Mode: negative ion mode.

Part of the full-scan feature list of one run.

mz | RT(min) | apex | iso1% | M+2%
137.010 | 7.67 | 1.4e1 | - | -
187.137 | 7.67 | 5.1e0 | - | -
102.933 | 7.69 | 1.1e1 | - | -
264.816 | 7.69 | 4.1e0 | - | -
246.938 | 7.70 | 1.6e1 | - | -
250.944 | 7.70 | 1.6e1 | - | -
117.929 | 7.70 | 1.3e1 | - | -
214.829 | 7.70 | 8.1e0 | - | -
100.933 | 7.72 | 1.2e1 | - | -
320.756 | 7.72 | 1.1e1 | - | -
592.331 | 7.72 | 6.1e0 | - | -
612.336 | 7.74 | 1.3e1 | - | -
184.888 | 7.74 | 1.0e1 | - | -
394.810 | 7.74 | 3.8e0 | - | -
144.926 | 7.77 | 6.1e0 | - | -
261.826 | 7.80 | 9.5e0 | - | -
299.785 | 7.80 | 6.1e0 | - | -
102.949 | 7.82 | 1.1e1 | - | -
145.901 | 7.84 | 1.4e1 | - | -
174.862 | 7.84 | 1.1e1 | - | -
129.938 | 7.86 | 7.1e0 | - | -
103.921 | 7.86 | 5.1e0 | - | -
248.943 | 7.87 | 2.1e1 | - | -
246.941 | 7.87 | 1.5e1 | - | -
308.785 | 7.89 | 1.3e1 | - | -
260.818 | 7.91 | 1.2e1 | - | -
319.760 | 7.94 | 6.1e0 | - | -
243.812 | 7.94 | 5.1e0 | - | -
379.787 | 7.94 | 3.0e0 | - | -
100.934 | 7.96 | 1.6e1 | - | -
294.808 | 7.98 | 6.1e0 | - | -
137.010 | 7.99 | 2.1e1 | - | -
302.785 | 8.01 | 1.7e1 | - | -
262.819 | 8.01 | 1.3e1 | - | -
401.806 | 8.01 | 9.1e0 | - | -
303.787 | 8.01 | 9.1e0 | - | -
244.833 | 8.03 | 6.1e0 | - | -
240.874 | 8.04 | 1.3e1 | - | -
102.946 | 8.04 | 1.3e1 | - | -
238.870 | 8.06 | 5.1e0 | - | -
127.926 | 8.08 | 3.0e0 | - | -
262.825 | 8.09 | 1.2e1 | - | -
270.864 | 8.09 | 1.2e1 | - | -
217.831 | 8.11 | 1.1e1 | - | -
192.890 | 8.13 | 7.1e0 | - | -
148.899 | 8.15 | 1.9e1 | - | -
174.865 | 8.15 | 1.3e1 | - | -
183.010 | 8.15 | 1.1e1 | - | -
146.933 | 8.16 | 1.3e1 | - | -
103.922 | 8.18 | 9.1e0 | - | -
142.949 | 8.18 | 4.1e0 | - | -
188.886 | 8.20 | 1.3e1 | - | -
244.822 | 8.20 | 4.3e0 | - | -
299.790 | 8.21 | 9.4e0 | - | -
310.780 | 8.21 | 7.5e0 | - | -
402.802 | 8.23 | 8.1e0 | - | -
457.783 | 8.25 | 6.1e0 | - | -
184.890 | 8.26 | 1.1e1 | - | -
215.167 | 8.26 | 4.1e0 | - | -
340.856 | 8.28 | 1.1e1 | - | -
102.934 | 8.30 | 1.7e1 | - | -
220.830 | 8.30 | 1.2e1 | - | -
303.788 | 8.32 | 1.3e1 | - | -
436.038 | 8.32 | 3.0e0 | - | -
496.741 | 8.33 | 1.2e1 | - | -
218.835 | 8.33 | 9.1e0 | - | -
344.862 | 8.35 | 1.4e1 | - | -
270.866 | 8.35 | 1.1e1 | - | -
187.939 | 8.35 | 7.1e0 | - | -
216.830 | 8.35 | 6.1e0 | - | -
302.788 | 8.42 | 1.4e1 | - | -
112.986 | 8.43 | 1.2e1 | - | -
140.901 | 8.45 | 2.3e1 | - | -
308.785 | 8.45 | 1.4e1 | - | -
188.886 | 8.45 | 1.1e1 | - | -
532.751 | 8.45 | 8.1e0 | - | -
239.889 | 8.45 | 5.1e0 | - | -
496.730 | 8.47 | 8.2e0 | - | -
102.948 | 8.49 | 2.0e1 | - | -
305.797 | 8.49 | 1.1e1 | - | -
215.164 | 8.49 | 7.1e0 | - | -
248.943 | 8.50 | 1.8e1 | - | -
250.947 | 8.52 | 1.3e1 | - | -
142.897 | 8.54 | 1.4e1 | - | -
187.889 | 8.54 | 9.1e0 | - | -
493.225 | 8.57 | 1.6e1 | - | -
190.890 | 8.57 | 1.5e1 | - | -
188.892 | 8.57 | 1.0e1 | - | -
186.884 | 8.59 | 1.0e1 | - | -
219.829 | 8.59 | 7.1e0 | - | -
103.922 | 8.59 | 6.4e0 | - | -
303.776 | 8.62 | 8.1e0 | - | -
101.932 | 8.62 | 6.1e0 | - | -
218.832 | 8.64 | 9.1e0 | - | -
112.984 | 8.64 | 8.2e0 | - | -
189.888 | 8.64 | 4.1e0 | - | -
140.897 | 8.66 | 1.8e1 | - | -
117.929 | 8.66 | 1.5e1 | - | -
306.785 | 8.66 | 1.0e1 | - | -
340.857 | 8.67 | 9.1e0 | - | -
344.857 | 8.69 | 1.3e1 | - | -
216.826 | 8.69 | 8.8e0 | - | -
482.696 | 8.69 | 5.1e0 | - | -
146.934 | 8.71 | 1.1e1 | - | -
316.761 | 8.71 | 5.1e0 | - | -
190.886 | 8.72 | 1.3e1 | - | -
250.943 | 8.72 | 1.2e1 | - | -
102.946 | 8.74 | 1.8e1 | - | -
300.792 | 8.74 | 1.0e1 | - | -
308.783 | 8.74 | 7.5e0 | - | -
526.664 | 8.74 | 3.0e0 | - | -
176.856 | 8.76 | 1.0e1 | - | -
188.887 | 8.76 | 8.1e0 | - | -
299.789 | 8.77 | 9.1e0 | - | -
390.806 | 8.77 | 8.1e0 | - | -
187.942 | 8.79 | 4.1e0 | - | -
148.902 | 8.81 | 1.8e1 | - | -
362.736 | 8.83 | 8.1e0 | - | -
220.827 | 8.83 | 8.1e0 | - | -
305.783 | 8.84 | 1.3e1 | - | -
238.866 | 8.84 | 5.2e0 | - | -
140.901 | 8.86 | 1.6e1 | - | -
260.824 | 8.86 | 9.1e0 | - | -
127.926 | 8.89 | 4.1e0 | - | -
270.867 | 8.91 | 1.2e1 | - | -
114.933 | 8.91 | 8.1e0 | - | -
192.934 | 8.93 | 6.1e0 | - | -
178.846 | 8.94 | 5.5e0 | - | -
102.932 | 8.96 | 1.1e1 | - | -
247.942 | 8.96 | 7.0e0 | - | -
320.774 | 8.96 | 5.1e0 | - | -
140.899 | 9.00 | 2.1e1 | - | -
174.861 | 9.00 | 1.9e1 | - | -
447.141 | 9.00 | 1.2e1 | - | -
216.821 | 9.01 | 6.1e0 | - | -
145.899 | 9.03 | 1.4e1 | - | -
631.000 | 9.03 | 1.2e1 | - | -
215.164 | 9.03 | 8.1e0 | - | -
189.853 | 9.03 | 7.1e0 | - | -
531.085 | 9.05 | 2.3e1 | - | -
528.081 | 9.05 | 1.6e1 | - | -
679.014 | 9.05 | 8.2e0 | - | -
637.019 | 9.06 | 2.1e1 | - | -
778.899 | 9.06 | 9.1e0 | - | -
129.936 | 9.06 | 6.1e0 | - | -
340.846 | 9.06 | 5.7e0 | - | -
144.925 | 9.08 | 8.1e0 | - | -
144.898 | 9.10 | 1.9e1 | - | -
189.888 | 9.10 | 9.1e0 | - | -
248.938 | 9.11 | 1.3e1 | - | -
188.887 | 9.11 | 1.2e1 | - | -
113.929 | 9.13 | 8.1e0 | - | -
418.790 | 9.13 | 6.1e0 | - | -
184.894 | 9.17 | 9.1e0 | - | -
104.930 | 9.18 | 4.1e0 | - | -
298.802 | 9.20 | 9.1e0 | - | -
221.153 | 9.20 | 7.1e0 | - | -
190.887 | 9.22 | 2.1e1 | - | -
118.929 | 9.25 | 8.8e0 | - | -
125.929 | 9.25 | 5.1e0 | - | -
246.937 | 9.27 | 1.3e1 | - | -
270.867 | 9.27 | 1.1e1 | - | -
496.733 | 9.27 | 6.1e0 | - | -
142.898 | 9.28 | 1.4e1 | - | -
542.742 | 9.28 | 1.0e1 | - | -
103.919 | 9.28 | 8.1e0 | - | -
243.821 | 9.28 | 7.8e0 | - | -
102.952 | 9.30 | 9.9e0 | - | -
457.798 | 9.30 | 8.1e0 | - | -
144.903 | 9.32 | 2.3e1 | - | -
305.786 | 9.32 | 1.2e1 | - | -
237.869 | 9.32 | 4.6e0 | - | -
259.824 | 9.34 | 8.1e0 | - | -
260.821 | 9.35 | 1.2e1 | - | -
447.803 | 9.35 | 7.1e0 | - | -
178.852 | 9.35 | 7.1e0 | - | -
242.824 | 9.35 | 4.1e0 | - | -
192.889 | 9.37 | 6.1e0 | - | -
112.985 | 9.39 | 1.0e1 | - | -
144.924 | 9.39 | 1.0e1 | - | -
246.930 | 9.40 | 9.8e0 | - | -
158.940 | 9.42 | 3.0e0 | - | -
306.789 | 9.44 | 1.2e1 | - | -
144.896 | 9.45 | 2.0e1 | - | -
187.887 | 9.45 | 1.2e1 | - | -
320.763 | 9.45 | 7.1e0 | - | -
137.008 | 9.47 | 1.9e1 | - | -
222.835 | 9.47 | 6.4e0 | - | -
117.931 | 9.51 | 1.9e1 | - | -
240.872 | 9.51 | 8.1e0 | - | -
184.889 | 9.52 | 1.3e1 | - | -
248.940 | 9.52 | 1.3e1 | - | -
103.922 | 9.52 | 4.1e0 | - | -
318.751 | 9.57 | 9.1e0 | - | -
104.931 | 9.57 | 7.1e0 | - | -
102.931 | 9.59 | 7.5e0 | - | -
143.899 | 9.61 | 2.1e1 | - | -
112.983 | 9.61 | 8.1e0 | - | -
459.766 | 9.62 | 7.1e0 | - | -
482.746 | 9.68 | 2.5e0 | - | -
